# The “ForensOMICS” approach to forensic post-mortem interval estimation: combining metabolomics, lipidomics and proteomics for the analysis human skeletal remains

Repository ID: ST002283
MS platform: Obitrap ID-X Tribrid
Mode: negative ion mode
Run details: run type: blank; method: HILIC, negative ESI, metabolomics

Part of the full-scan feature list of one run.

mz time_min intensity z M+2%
112.986 3.33 1.1e6 - -
112.986 3.38 9.9e5 - -
129.976 3.38 9.8e4 - -
146.966 3.40 8.4e5 - -
112.986 3.41 1.1e6 - -
146.966 3.42 9.5e5 - -
132.868 3.42 8.5e4 - -
132.868 3.46 7.4e4 - -
129.976 3.48 1.0e5 - -
129.976 3.52 1.1e5 - -
132.868 3.52 8.1e4 - -
112.986 3.55 1.0e6 - -
146.966 3.55 8.0e5 1 -
112.986 3.57 1.1e6 - -
132.868 3.57 8.5e4 - -
132.868 3.61 9.0e4 - -
132.868 3.68 9.3e4 - -
146.966 3.72 8.5e5 - -
112.986 3.74 1.0e6 - -
146.966 3.74 8.6e5 - -
132.868 3.75 8.9e4 - -
129.976 3.75 1.0e5 - -
112.986 3.76 1.1e6 - -
129.976 3.83 1.0e5 - -
132.868 3.85 7.6e4 - -
112.986 3.85 1.0e6 - -
242.176 3.87 5.8e5 1 1
129.976 3.94 1.0e5 - -
224.763 3.99 9.5e4 - -
266.741 3.99 7.2e4 - -
268.739 3.99 6.8e4 - -
222.765 4.00 1.3e5 - -
112.986 4.02 1.0e6 - -
146.966 4.02 7.2e5 - -
178.815 4.04 9.7e4 - -
140.986 4.04 7.2e4 - -
129.976 4.08 9.3e4 - -
129.976 4.13 9.8e4 - -
146.966 4.13 7.5e5 - -
146.966 4.16 7.7e5 - -
132.868 4.16 6.8e4 - -
129.976 4.17 1.0e5 - -
132.868 4.18 7.9e4 - -
129.976 4.19 1.1e5 - -
112.986 4.20 9.4e5 - -
112.986 4.21 1.1e6 - -
132.868 4.21 8.9e4 - -
146.966 4.24 7.6e5 - -
132.868 4.26 8.5e4 - -
146.966 4.27 8.7e5 - -
129.976 4.28 1.0e5 - -
112.986 4.29 1.1e6 - -
146.966 4.32 8.6e5 - -
112.986 4.34 1.1e6 - -
248.040 4.34 8.5e4 - -
134.047 4.34 1.6e5 - -
129.976 4.34 1.1e5 - -
197.043 4.35 7.2e4 - -
146.966 4.38 8.8e5 - -
146.966 4.39 7.5e5 - -
129.976 4.40 1.0e5 - -
112.986 4.41 1.1e6 - -
132.868 4.41 8.0e4 - -
129.976 4.48 1.1e5 - -
112.986 4.51 1.0e6 - -
129.976 4.51 1.0e5 - -
146.966 4.54 8.6e5 - -
112.986 4.55 1.0e6 - -
129.976 4.57 1.0e5 - -
112.986 4.59 1.1e6 - -
146.966 4.59 9.1e5 - -
132.868 4.59 8.9e4 - -
129.976 4.60 1.0e5 - -
112.986 4.61 1.0e6 - -
129.976 4.63 1.0e5 - -
146.966 4.66 9.0e5 - -
132.868 4.67 7.6e4 - -
129.976 4.71 1.0e5 - -
146.966 4.73 8.9e5 - -
129.976 4.75 1.1e5 - -
112.986 4.79 1.1e6 - -
146.966 4.81 8.0e5 1 -
112.986 4.81 9.2e5 - -
112.986 4.83 1.0e6 - -
132.868 4.85 8.5e4 - -
146.966 4.88 9.1e5 - -
112.986 4.89 1.1e6 - -
132.868 4.89 1.0e5 - -
146.966 4.90 8.3e5 - -
129.976 4.92 1.0e5 - -
132.868 4.94 7.9e4 - -
146.966 4.96 9.0e5 - -
112.986 4.99 1.1e6 - -
132.868 4.99 9.0e4 - -
129.976 5.00 9.9e4 - -
112.986 5.01 1.1e6 - -
129.976 5.05 1.0e5 - -
132.868 5.10 7.5e4 - -
146.966 5.12 9.2e5 - -
112.986 5.13 9.6e5 - -
129.976 5.13 1.1e5 - -
132.868 5.17 9.1e4 - -
112.986 5.20 1.1e6 - -
129.976 5.22 9.9e4 - -
132.868 5.22 7.4e4 - -
112.986 5.23 1.1e6 - -
146.966 5.23 9.1e5 - -
129.976 5.27 1.0e5 - -
129.976 5.29 1.0e5 - -
146.966 5.34 9.1e5 - -
129.976 5.35 1.0e5 - -
112.986 5.36 1.1e6 - -
112.986 5.37 1.0e6 - -
129.976 5.42 1.1e5 - -
146.966 5.44 9.3e5 - -
132.868 5.44 8.0e4 - -
112.986 5.45 9.6e5 - -
146.966 5.45 8.4e5 - -
129.976 5.48 1.0e5 - -
132.868 5.48 8.8e4 - -
112.986 5.49 1.1e6 - -
132.868 5.56 8.4e4 - -
112.986 5.59 9.9e5 - -
129.976 5.59 1.0e5 - -
132.868 5.62 8.3e4 - -
129.976 5.65 1.0e5 - -
112.986 5.67 9.8e5 - -
129.976 5.69 1.1e5 - -
112.986 5.70 1.0e6 - -
132.868 5.71 8.6e4 - -
146.966 5.74 8.7e5 - -
129.976 5.74 9.6e4 - -
129.976 5.75 1.0e5 - -
132.868 5.79 8.6e4 - -
112.986 5.80 1.1e6 - -
112.986 5.82 1.0e6 - -
132.868 5.83 9.7e4 - -
112.986 5.84 1.1e6 - -
129.976 5.86 1.1e5 - -
132.868 5.88 8.5e4 - -
146.966 5.92 9.0e5 - -
132.868 5.93 9.0e4 - -
129.976 5.93 1.0e5 - -
146.966 5.94 9.6e5 - -
140.986 5.94 7.1e4 - -
112.986 5.95 1.0e6 - -
132.868 6.01 9.5e4 - -
197.963 6.02 1.5e5 - -
129.976 6.06 1.1e5 - -
146.966 6.09 9.0e5 - -
129.976 6.10 1.1e5 - -
129.976 6.12 1.1e5 - -
112.986 6.13 1.0e6 - -
132.868 6.16 9.7e4 - -
223.798 6.16 8.0e4 - -
112.986 6.18 1.1e6 - -
137.036 6.18 1.2e5 - -
132.868 6.19 9.1e4 - -
129.976 6.20 1.1e5 - -
112.986 6.23 9.9e5 - -
146.966 6.23 8.9e5 - -
129.976 6.23 1.1e5 - -
112.986 6.24 1.1e6 - -
112.986 6.28 1.1e6 - -
129.976 6.29 1.1e5 - -
146.966 6.32 1.0e6 - -
112.986 6.32 1.0e6 - -
132.868 6.32 9.0e4 - -
129.976 6.34 1.2e5 - -
112.986 6.37 1.1e6 - -
129.976 6.39 1.1e5 - -
132.868 6.40 1.1e5 - -
384.935 6.44 7.6e4 - -
129.976 6.44 1.2e5 - -
112.986 6.50 1.1e6 - -
123.902 6.50 6.9e4 - -
146.966 6.51 9.9e5 - -
146.966 6.52 1.1e6 - -
132.868 6.52 9.1e4 - -
112.986 6.59 1.2e6 - -
123.902 6.59 7.3e4 - -
129.976 6.60 1.2e5 - -
132.868 6.61 1.1e5 - -
112.986 6.62 1.1e6 - -
248.961 6.62 1.9e5 - -
129.976 6.63 1.2e5 - -
129.976 6.68 1.1e5 - -
316.948 6.70 1.4e5 - -
129.976 6.70 1.2e5 - -
180.973 6.72 7.5e4 - -
112.986 6.73 1.1e6 - -
119.947 6.75 8.6e4 - -
132.868 6.76 1.4e5 - -
208.935 6.76 1.3e5 - -
134.865 6.76 1.1e5 - -
123.902 6.76 9.1e4 - -
235.954 6.76 7.7e4 - -
286.912 6.76 7.0e4 - -
190.859 6.76 2.3e5 - -
192.856 6.76 1.4e5 - -
